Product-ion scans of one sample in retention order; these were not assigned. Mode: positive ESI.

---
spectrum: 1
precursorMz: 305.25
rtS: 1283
MZ: [287.1642, 269.2389, 259.0656, 277.0401, 288.1309, 221.1258, 217.1626, 229.1361, 245.2035, 260.9742, 246.1974, 275.1882, 249.1469, 260.0503]
abundance: [100, 18, 17, 8, 8, 7, 5, 5, 5, 4, 4, 4, 4, 4]

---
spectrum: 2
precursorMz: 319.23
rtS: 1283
MZ: [301.1599, 283.1153, 273.0826, 259.1476, 302.0922, 191.0545, 257.0444, 245.1755, 287.0926, 261.2008, 262.8095, 197.1306, 265.2032, 231.0920]
abundance: [100, 21, 18, 8, 7, 6, 6, 6, 6, 5, 4, 4, 4, 3]

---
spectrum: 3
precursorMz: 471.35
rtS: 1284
MZ: [453.1376, 435.2897, 453.9555, 407.1140, 425.2184, 427.2418, 199.1352, 344.2732, 452.2650, 213.2719, 428.3308, 443.3497, 439.0690, 413.1617]
abundance: [100, 34, 19, 15, 11, 9, 7, 6, 6, 6, 6, 6, 6, 6]

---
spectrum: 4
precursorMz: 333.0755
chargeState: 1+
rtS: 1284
MZ: [315.1744, 287.1483, 304.9802, 289.1503, 297.2175, 271.1300, 314.1275, 288.1814, 268.2852, 272.9961, 291.2313, 253.0955, 316.0701, 259.0381]
abundance: [100, 28, 20, 15, 13, 12, 11, 8, 6, 5, 5, 5, 5, 5]

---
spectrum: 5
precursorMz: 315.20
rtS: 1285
MZ: [297.1132, 269.1028, 241.0353, 150.9605, 255.0185, 270.1758, 257.1145, 271.1968, 149.0260, 202.8459, 104.9758, 279.1358, 273.0868, 287.2774]
abundance: [100, 23, 19, 10, 10, 7, 7, 6, 6, 5, 5, 5, 5, 4]

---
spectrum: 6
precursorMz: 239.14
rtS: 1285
MZ: [221.0983, 197.0827, 193.0076, 206.1476, 179.1407, 222.2029, 183.2034, 169.2180, 211.1496, 195.1680, 181.1736, 224.1291, 161.1403, 165.0192]
abundance: [100, 34, 28, 18, 18, 12, 10, 10, 8, 6, 6, 6, 6, 5]

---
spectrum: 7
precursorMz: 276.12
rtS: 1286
MZ: [258.0104, 230.1063, 216.1833, 217.0598, 231.9870, 259.2209, 261.1098, 231.1791, 248.1653, 218.1745, 201.9340, 247.1729, 198.0538, 186.1414]
abundance: [100, 29, 23, 14, 13, 13, 13, 12, 10, 10, 10, 9, 9, 9]

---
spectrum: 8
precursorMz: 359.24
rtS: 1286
MZ: [341.1280, 342.1675, 323.1648, 271.1108, 340.3040, 241.2100, 318.0874, 299.1541, 313.1558, 324.1803, 305.2462, 327.0617, 267.2970, 314.2045]
abundance: [100, 12, 9, 7, 6, 6, 5, 5, 5, 5, 4, 4, 4, 4]

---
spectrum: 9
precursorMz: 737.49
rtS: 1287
MZ: [719.2216, 701.4636, 679.3582, 693.5209, 662.1771, 664.7564, 658.1186, 542.5001, 502.3778, 678.6656, 310.9793, 371.3835, 720.3962, 668.8362]
abundance: [100, 37, 31, 27, 26, 16, 13, 12, 12, 11, 11, 11, 10, 9]

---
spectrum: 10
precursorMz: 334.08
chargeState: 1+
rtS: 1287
MZ: [316.1394, 315.0933, 288.0522, 289.1474, 274.1434, 297.2566, 290.2703, 298.0548, 306.1808, 302.2435, 316.9964, 206.0480, 210.1099, 259.2017]
abundance: [100, 42, 35, 20, 17, 15, 14, 14, 12, 11, 11, 10, 10, 9]

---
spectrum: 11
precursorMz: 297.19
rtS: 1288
MZ: [279.1285, 269.0263, 225.0659, 241.0758, 239.1055, 253.3102, 255.1286, 251.1589, 210.9806, 261.0587, 281.0375, 237.2474, 208.9781, 197.1624]
abundance: [100, 30, 28, 27, 24, 23, 18, 17, 14, 14, 11, 11, 8, 8]

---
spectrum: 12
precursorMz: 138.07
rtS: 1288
MZ: [96.0172, 120.0016, 110.0062, 111.0365, 81.9703, 69.0490, 99.8620]
abundance: [100, 26, 15, 12, 12, 9, 3]

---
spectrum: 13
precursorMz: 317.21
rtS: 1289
MZ: [299.1014, 271.1469, 281.1372, 289.1995, 273.1571, 257.1303, 300.1881, 215.2244, 274.1032, 245.2137, 219.2157, 253.1587, 235.0783, 287.1827]
abundance: [100, 24, 10, 9, 8, 8, 8, 6, 6, 5, 4, 4, 4, 4]

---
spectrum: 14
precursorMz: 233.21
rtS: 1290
MZ: [106.9712, 215.0550, 191.0000, 89.0003, 187.1696, 205.1830, 217.2047, 216.1084, 177.1297, 197.0722, 173.1534, 189.2215, 188.0318, 190.1534]
abundance: [100, 84, 36, 27, 24, 23, 22, 21, 12, 11, 11, 10, 9, 8]

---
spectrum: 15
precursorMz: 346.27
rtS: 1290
MZ: [328.0809, 304.2213, 329.0922, 287.1507, 269.2439, 318.1826, 301.1600, 246.0966, 286.1776, 300.2255, 302.2756, 288.2749, 305.1240, 162.9139]
abundance: [100, 100, 33, 21, 16, 15, 12, 11, 10, 10, 9, 9, 7, 7]

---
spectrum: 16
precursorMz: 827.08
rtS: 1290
MZ: [809.3380, 723.5013, 808.1682, 694.2854, 790.9846, 696.1483, 748.8423, 494.1245, 471.8775, 571.6157, 521.2282, 658.8420, 797.2538, 763.3226]
abundance: [100, 31, 31, 24, 24, 23, 21, 17, 15, 14, 13, 13, 11, 11]

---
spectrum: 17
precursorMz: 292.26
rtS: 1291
MZ: [219.0994, 274.0533, 275.0644, 192.1751, 232.0787, 264.1876, 234.1663, 246.1841, 251.0846, 256.0880, 191.2410, 236.2429, 247.2045, 248.1818]
abundance: [100, 62, 19, 17, 13, 10, 9, 6, 6, 6, 5, 5, 4, 4]

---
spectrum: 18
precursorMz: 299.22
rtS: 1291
MZ: [281.1385, 253.1630, 239.0498, 263.1757, 282.1655, 255.2348, 256.0827, 267.0653, 257.0056, 240.0928, 241.1782, 199.0885, 280.1091, 254.1357]
abundance: [100, 25, 12, 10, 10, 10, 8, 8, 7, 6, 5, 5, 5, 5]

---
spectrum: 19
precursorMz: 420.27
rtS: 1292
MZ: [402.0988, 297.2414, 403.1221, 374.9732, 314.8853, 374.2149, 376.8714, 376.1289, 356.0971, 393.2574, 239.1055, 357.9997, 238.0921, 363.1687]
abundance: [100, 35, 29, 24, 13, 12, 11, 11, 10, 9, 8, 7, 7, 6]

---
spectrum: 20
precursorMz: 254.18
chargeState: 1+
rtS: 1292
MZ: [198.0551, 197.0591, 236.0708, 239.1367, 194.1392, 237.0722, 218.0775, 208.1474, 211.0957, 226.0487, 210.1404, 212.1383, 222.0852, 192.9919]
abundance: [100, 43, 15, 3, 3, 3, 2, 2, 2, 2, 2, 2, 1, 1]

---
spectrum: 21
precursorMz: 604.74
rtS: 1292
MZ: [586.1867, 587.1313, 559.2040, 560.5078, 323.3643, 562.1180, 568.5103, 505.1740, 545.2156, 561.3867, 533.2294, 540.2838, 515.4828, 299.2089]
abundance: [100, 98, 25, 23, 19, 18, 17, 17, 17, 16, 13, 13, 12, 11]

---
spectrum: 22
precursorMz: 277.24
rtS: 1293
MZ: [259.0685, 150.9976, 235.0878, 249.1886, 231.2033, 241.1120, 260.0198, 133.0424, 221.0196, 88.9393, 203.0385, 215.0612, 197.1190, 232.0974]
abundance: [100, 47, 22, 14, 14, 12, 11, 11, 9, 7, 6, 5, 5, 5]

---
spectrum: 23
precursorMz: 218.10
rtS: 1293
MZ: [200.0410, 167.9336, 186.0155, 176.9017, 125.9522, 201.1689, 137.9868, 190.0875, 172.1204, 147.0538, 174.1158, 161.0405, 176.0553, 182.1954]
abundance: [100, 78, 60, 31, 31, 26, 20, 17, 14, 10, 10, 9, 9, 8]

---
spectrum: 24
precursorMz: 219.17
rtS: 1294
MZ: [177.0363, 201.0441, 203.1240, 144.9906, 190.9477, 163.0500, 202.1898, 175.0608, 120.8605, 173.0960, 159.0955, 108.9589, 176.1112, 178.0290]
abundance: [100, 70, 49, 20, 20, 19, 18, 10, 9, 9, 8, 8, 7, 7]

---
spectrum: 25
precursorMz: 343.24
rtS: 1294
MZ: [325.1509, 343.2405, 326.2043, 240.1802, 307.2392, 297.1929, 315.1055, 311.0193, 334.2217, 299.1599, 195.1812, 298.1138, 244.2616, 283.0591]
abundance: [100, 48, 16, 9, 9, 7, 5, 4, 4, 4, 4, 4, 3, 3]

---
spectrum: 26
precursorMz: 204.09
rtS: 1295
MZ: [185.9089, 125.9329, 167.9348, 138.0540, 162.1681, 176.0990, 144.0898, 186.9441, 157.9937, 148.0621, 172.0779, 120.1132, 189.1367, 164.1204]
abundance: [100, 61, 39, 10, 7, 5, 3, 2, 2, 2, 1, 1, 1, 1]

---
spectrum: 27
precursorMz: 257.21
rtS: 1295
MZ: [239.1279, 229.0699, 211.0669, 240.1065, 221.1957, 156.1596, 197.1245, 225.1142, 197.9509, 243.1383, 214.2506, 215.1274, 193.2479, 212.9853]
abundance: [100, 15, 11, 10, 9, 8, 7, 6, 6, 5, 5, 4, 4, 4]

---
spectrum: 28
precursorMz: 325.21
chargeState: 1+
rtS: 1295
MZ: [269.1166, 307.1449, 325.2058, 268.1575, 289.1522, 278.9733, 265.1902, 281.1003, 308.0692, 310.1959, 212.1210, 223.0113, 297.0721, 261.2291]
abundance: [100, 57, 31, 22, 11, 7, 7, 5, 5, 5, 4, 4, 3, 3]

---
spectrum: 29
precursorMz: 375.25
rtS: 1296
MZ: [357.0535, 358.0975, 339.2327, 329.1198, 331.3967, 316.1846, 356.1347, 330.3893, 332.2493, 315.1361, 328.2578, 247.3027, 248.1787, 194.8654]
abundance: [100, 23, 16, 15, 14, 11, 6, 6, 6, 6, 6, 6, 5, 5]

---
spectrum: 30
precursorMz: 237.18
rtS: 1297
MZ: [219.0064, 191.1429, 220.0597, 209.0786, 195.0383, 177.2107, 163.0547, 195.9916, 194.2329, 208.2470, 205.1536, 192.0002, 152.9640, 201.0658]
abundance: [100, 19, 18, 18, 11, 10, 7, 7, 6, 5, 5, 4, 4, 4]

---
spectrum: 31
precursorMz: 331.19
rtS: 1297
MZ: [313.1545, 285.1492, 295.2306, 287.0793, 267.0650, 314.2161, 299.2962, 231.0210, 271.1206, 173.1729, 253.2361, 285.9341, 273.0449, 277.1808]
abundance: [100, 21, 18, 10, 8, 7, 6, 6, 6, 5, 5, 5, 4, 4]

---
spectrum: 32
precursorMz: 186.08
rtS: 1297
MZ: [167.9911, 144.0167, 126.0051, 127.0661, 168.9462, 158.0235, 138.1368, 98.0236, 140.1308, 141.9131, 57.0033, 130.1326, 115.9053, 59.9443]
abundance: [100, 33, 21, 10, 7, 5, 4, 4, 4, 4, 3, 2, 2, 2]

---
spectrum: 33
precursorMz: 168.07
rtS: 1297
MZ: [125.8961, 150.0735, 138.0718, 123.9268, 139.9688, 150.9110, 97.9529, 109.0319, 127.0673, 107.9170, 122.0137, 96.0304, 124.9980, 112.0423]
abundance: [100, 36, 28, 27, 22, 13, 10, 9, 7, 6, 4, 3, 3, 2]

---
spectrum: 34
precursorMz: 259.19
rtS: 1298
MZ: [241.1126, 147.0002, 217.1081, 200.2004, 201.0485, 128.9372, 213.1222, 242.0326, 231.0422, 223.1613, 199.0802, 217.9232, 197.2011, 187.1194]
abundance: [100, 17, 10, 9, 8, 8, 7, 7, 6, 5, 5, 4, 4, 4]

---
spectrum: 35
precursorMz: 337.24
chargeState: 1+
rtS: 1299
MZ: [319.2019, 320.2089, 309.2366, 291.1261, 293.0670, 301.0970, 250.0285, 277.1429, 263.3298, 279.0842, 281.2211, 305.0824, 283.2042, 273.3186]
abundance: [100, 14, 14, 11, 8, 8, 6, 6, 5, 4, 4, 4, 3, 3]

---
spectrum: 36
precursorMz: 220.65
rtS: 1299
MZ: [203.1881, 201.9977, 178.1184, 176.1855, 179.0179, 176.9910, 193.0374, 204.0407, 174.9037, 160.9391, 192.1198, 174.2069, 162.9146, 150.1644]
abundance: [100, 93, 53, 36, 33, 29, 28, 24, 23, 19, 15, 14, 11, 10]

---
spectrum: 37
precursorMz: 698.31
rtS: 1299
MZ: [680.4329, 618.4727, 636.4128, 570.3115, 599.9684, 619.2933, 637.3711, 626.2123, 608.2614, 571.0916, 614.2146, 655.6861, 662.8073, 336.2982]
abundance: [100, 32, 26, 25, 22, 20, 20, 19, 18, 17, 16, 16, 15, 15]

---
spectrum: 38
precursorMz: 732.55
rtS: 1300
MZ: [714.2625, 715.0693, 634.8920, 689.4183, 399.1600, 700.5361, 593.4755, 686.1520, 532.1537, 697.1208, 546.6372, 428.1652, 671.0936, 316.9196]
abundance: [100, 65, 48, 43, 41, 39, 30, 29, 27, 26, 24, 23, 19, 18]

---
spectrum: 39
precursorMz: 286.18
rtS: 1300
MZ: [184.0439, 268.1198, 269.0890, 253.9420, 226.2514, 185.1305, 244.0990, 167.1921, 241.9721, 250.1540, 214.2355, 142.0124, 258.0664, 240.2587]
abundance: [100, 48, 11, 9, 8, 5, 5, 5, 5, 5, 4, 4, 4, 4]

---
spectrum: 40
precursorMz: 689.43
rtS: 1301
MZ: [671.0198, 672.0908, 644.1630, 592.2988, 608.1226, 625.4778, 586.9838, 378.8382, 359.4212, 645.2838, 626.1546, 377.9298, 653.2957, 564.1549]
abundance: [100, 25, 24, 13, 12, 12, 11, 11, 9, 8, 7, 6, 6, 6]

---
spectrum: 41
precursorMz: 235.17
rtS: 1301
MZ: [217.0057, 179.0745, 189.1616, 174.9918, 218.1688, 207.2492, 193.0971, 192.0077, 161.0996, 193.8700, 203.1927, 199.2039, 134.9586, 170.9748]
abundance: [100, 76, 35, 20, 13, 13, 11, 9, 8, 8, 7, 7, 7, 6]

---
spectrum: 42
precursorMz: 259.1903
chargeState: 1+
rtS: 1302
MZ: [242.0331, 200.1823, 147.9133, 146.9333, 217.9667, 129.9615, 214.1858, 243.2730, 228.2002, 215.9572, 245.0798, 129.0993, 232.0784, 216.9720]
abundance: [100, 52, 49, 31, 31, 26, 19, 18, 17, 16, 16, 16, 15, 13]

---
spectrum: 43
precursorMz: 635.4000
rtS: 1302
MZ: [617.0968, 463.2238, 618.1557, 507.7246, 591.5924, 575.7085, 490.5696, 550.1402, 513.3018, 581.6161, 599.1481, 539.3624, 589.3364, 509.4635]
abundance: [100, 97, 35, 26, 21, 21, 18, 17, 16, 14, 13, 12, 12, 12]

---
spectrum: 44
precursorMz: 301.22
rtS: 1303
MZ: [283.1112, 255.0907, 273.1224, 257.0480, 286.0946, 265.2753, 241.1480, 259.1067, 227.2430, 269.0464, 284.0974, 240.1803, 242.1669, 225.0408]
abundance: [100, 20, 13, 13, 12, 10, 9, 9, 8, 8, 7, 7, 6, 6]

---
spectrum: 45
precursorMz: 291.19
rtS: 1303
MZ: [273.0699, 245.1230, 274.1777, 231.2327, 255.0885, 247.0819, 263.0433, 248.9767, 181.2286, 235.1133, 233.1709, 245.9723, 217.2628, 227.0559]
abundance: [100, 24, 14, 13, 8, 8, 7, 6, 5, 5, 4, 4, 4, 4]

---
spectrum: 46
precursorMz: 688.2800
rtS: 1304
MZ: [643.0125, 625.1000, 377.9293, 670.1654, 669.3204, 652.2194, 579.5464, 523.0526, 561.1693, 413.4369, 302.1057, 645.5839, 607.3930, 283.1454]
abundance: [100, 31, 28, 25, 11, 8, 7, 6, 6, 6, 5, 5, 5, 5]

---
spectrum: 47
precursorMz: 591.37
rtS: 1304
MZ: [419.2600, 573.1680, 574.2064, 555.3484, 420.3018, 503.2611, 375.1752, 531.1401, 556.2314, 533.2136, 537.0161, 463.1599, 527.0662, 469.5637]
abundance: [100, 47, 23, 19, 15, 12, 10, 7, 7, 7, 6, 5, 5, 5]

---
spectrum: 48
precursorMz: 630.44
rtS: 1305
MZ: [613.1461, 199.1329, 612.2197, 585.9779, 607.9645, 502.0654, 590.5900, 569.2958, 595.0556, 503.2351, 602.1520, 549.0797, 611.5649, 504.1938]
abundance: [100, 51, 37, 7, 7, 7, 6, 5, 5, 5, 5, 4, 4, 4]

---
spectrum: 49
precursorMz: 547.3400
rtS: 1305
MZ: [375.1770, 529.1210, 504.0463, 530.4201, 419.4375, 501.0491, 528.5305, 488.2142, 503.2467, 465.1719, 531.1868, 466.3011, 493.4525, 459.2010]
abundance: [100, 69, 16, 14, 14, 11, 9, 7, 7, 7, 5, 5, 5, 5]

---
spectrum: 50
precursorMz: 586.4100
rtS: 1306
MZ: [569.0960, 199.2153, 567.9814, 525.4068, 573.8193, 554.0115, 524.7900, 576.6897, 541.4584, 543.2757, 542.1001, 259.0596, 551.2549, 430.2546]
abundance: [100, 57, 26, 8, 7, 7, 6, 5, 5, 5, 4, 4, 4, 4]

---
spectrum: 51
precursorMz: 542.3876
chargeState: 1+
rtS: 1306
MZ: [525.0921, 199.1782, 524.2438, 499.3002, 415.3585, 331.1855, 510.8132, 462.1572, 506.3423, 507.1631, 534.1725, 481.1629, 419.2842, 493.0620]
abundance: [100, 50, 34, 7, 6, 5, 5, 4, 4, 4, 3, 3, 3, 2]

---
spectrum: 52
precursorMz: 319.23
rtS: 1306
MZ: [301.1140, 273.0818, 283.1696, 302.1589, 259.1979, 275.0504, 255.2629, 277.1407, 223.1793, 241.2168, 287.0829, 257.1678, 261.1036, 158.9993]
abundance: [100, 32, 12, 7, 7, 6, 6, 5, 5, 4, 4, 3, 3, 3]

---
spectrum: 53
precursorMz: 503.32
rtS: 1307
MZ: [331.1941, 485.1166, 467.0238, 332.1953, 375.2345, 459.2970, 457.2068, 386.9093, 445.2011, 486.2498, 431.2912, 321.2125, 404.9698, 430.0716]
abundance: [100, 91, 19, 15, 13, 10, 9, 8, 6, 6, 6, 6, 6, 5]

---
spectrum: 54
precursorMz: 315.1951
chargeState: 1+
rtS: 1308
MZ: [297.0833, 279.1685, 269.1306, 240.9846, 159.0121, 205.1026, 270.0857, 220.9980, 259.1654, 298.1615, 255.2287, 287.0851, 251.2044, 271.0852]
abundance: [100, 12, 12, 12, 8, 8, 7, 6, 5, 5, 5, 5, 4, 4]

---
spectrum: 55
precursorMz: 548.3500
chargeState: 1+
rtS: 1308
MZ: [375.2222, 530.1749, 531.1055, 376.2150, 484.9933, 505.1281, 503.1785, 331.1245, 467.2366, 449.3376, 506.7924, 512.2518, 501.9050, 477.3095]
abundance: [100, 88, 58, 46, 26, 21, 19, 18, 15, 14, 14, 14, 13, 12]

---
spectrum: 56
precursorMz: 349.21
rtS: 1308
MZ: [331.0755, 295.1951, 313.0870, 303.0663, 332.1478, 330.2269, 277.1260, 305.2272, 306.3767, 304.2581, 317.1404, 287.2267, 199.1910, 289.0542]
abundance: [100, 21, 11, 9, 6, 5, 4, 4, 3, 3, 2, 2, 2, 2]

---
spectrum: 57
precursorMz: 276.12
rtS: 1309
MZ: [258.0668, 230.0963, 259.0570, 234.0695, 256.9960, 214.2021, 216.0564, 218.1327, 220.0047, 248.0396, 261.1238, 232.0853, 202.1280, 217.0995]
abundance: [100, 24, 22, 21, 14, 13, 13, 12, 11, 11, 11, 9, 9, 9]

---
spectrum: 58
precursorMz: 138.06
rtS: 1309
MZ: [95.9436, 96.9204, 119.8872, 109.9400, 109.0278, 121.0439, 82.0325, 68.9095, 68.0311, 93.9865, 70.0551]
abundance: [100, 76, 40, 29, 22, 13, 9, 7, 6, 5, 2]

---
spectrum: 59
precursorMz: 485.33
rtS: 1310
MZ: [467.1411, 449.1903, 468.2499, 357.3601, 431.2529, 439.0188, 441.2459, 457.1380, 205.1751, 443.0336, 421.4583, 397.3844, 442.1541, 358.2343]
abundance: [100, 33, 17, 14, 14, 13, 12, 9, 6, 6, 5, 5, 5, 4]

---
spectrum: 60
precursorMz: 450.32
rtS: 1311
MZ: [432.1726, 433.0681, 406.2185, 405.2307, 414.4069, 310.3875, 440.7522, 417.1570, 409.1522, 323.3237, 390.4559, 408.3592, 391.2050, 380.1784]
abundance: [100, 72, 31, 25, 20, 13, 11, 11, 11, 11, 11, 10, 10, 10]

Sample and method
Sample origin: Ircinia campana
Acquired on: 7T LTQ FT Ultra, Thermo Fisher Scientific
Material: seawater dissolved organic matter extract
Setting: near-shore hard bottom reef
Treatment: inhalant reef water
Method: reverse phase LC, positive ESI, FT-ICR
Project: MetaboLights MTBLS281 - GNPS Sponge exhalent seawater contains a unique chemical profile of dissolved organic matter
Tags: Coral reef sea water
